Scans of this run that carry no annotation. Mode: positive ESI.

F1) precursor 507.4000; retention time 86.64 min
[95.0857, 54] [97.1016, 63] [100.1124, 70] [109.1012, 99] [123.0416, 61] [123.1173, 78] [151.1469, 52] [228.9046, 50] [346.8693, 64] [489.4718, 100]

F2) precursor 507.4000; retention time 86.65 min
[419.2212, 8] [433.3076, 7] [447.3365, 34] [448.2484, 12] [449.3758, 19] [450.0548, 22] [462.3410, 54] [471.4673, 10] [489.4061, 100] [490.3384, 21]

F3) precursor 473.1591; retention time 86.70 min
[103.0755, 14] [116.9683, 16] [195.0360, 100] [209.0785, 6] [237.0832, 36] [255.1204, 9] [267.1202, 9] [296.9434, 7] [361.1561, 9] [417.2209, 13]

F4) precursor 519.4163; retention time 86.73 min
[313.2668, 13] [387.2564, 11] [431.3659, 9] [445.3443, 19] [459.4246, 30] [461.4414, 26] [483.4611, 12] [501.4626, 100] [502.3365, 21] [503.2016, 10]

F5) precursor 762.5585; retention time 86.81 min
[100.1123, 100] [184.0734, 76] [495.2659, 8] [551.3283, 15] [607.3919, 11]

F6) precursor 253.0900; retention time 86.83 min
[100.1123, 5] [108.9267, 44] [116.9683, 5] [126.9372, 10] [132.9631, 13] [150.9735, 5] [168.9841, 100] [195.0361, 6] [211.0310, 23] [235.1677, 4]

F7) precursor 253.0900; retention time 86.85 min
[123.0868, 4] [168.9748, 10] [179.1109, 5] [193.0960, 14] [194.9746, 18] [207.1790, 9] [210.9913, 100] [217.1612, 11] [235.1058, 68]

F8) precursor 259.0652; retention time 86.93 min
[156.9765, 27] [171.0808, 17] [175.0391, 16] [185.0849, 16] [199.0902, 49] [203.1451, 21] [213.1182, 21] [216.9918, 100] [241.1381, 84] [242.2036, 49]

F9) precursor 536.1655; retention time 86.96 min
[149.0451, 58] [167.0557, 14] [221.0846, 13] [281.0517, 80] [299.0623, 100] [344.9768, 27] [359.0293, 16] [415.0373, 42] [417.8578, 16] [476.8718, 14]

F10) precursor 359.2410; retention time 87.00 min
[137.0035, 12] [211.1154, 13] [255.1996, 11] [271.2825, 20] [285.1536, 11] [299.1437, 27] [301.3093, 12] [303.2544, 18] [341.2451, 100] [342.2777, 41]

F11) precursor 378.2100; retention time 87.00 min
[99.0444, 71] [115.0755, 69] [123.0809, 61] [141.0903, 50] [164.1077, 52] [248.0416, 39] [277.2444, 35] [318.1748, 55] [319.3198, 41] [360.2845, 100]

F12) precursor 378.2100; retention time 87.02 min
[99.1263, 12] [100.1369, 12] [111.1271, 11] [113.0863, 12] [248.1710, 11] [318.2162, 22] [359.3428, 15] [360.2761, 100] [361.2226, 54] [362.0015, 11]

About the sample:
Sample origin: Mus musculus
MS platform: LTQ Orbitrap Velos
Study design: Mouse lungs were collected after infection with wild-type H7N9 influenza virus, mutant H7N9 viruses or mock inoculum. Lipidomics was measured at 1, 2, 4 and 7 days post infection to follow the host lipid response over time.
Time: 2 days
Material: lung
Method: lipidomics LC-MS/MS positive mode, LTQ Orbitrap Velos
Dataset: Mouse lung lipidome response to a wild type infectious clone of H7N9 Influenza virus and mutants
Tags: omics, lipidomics, H7N9
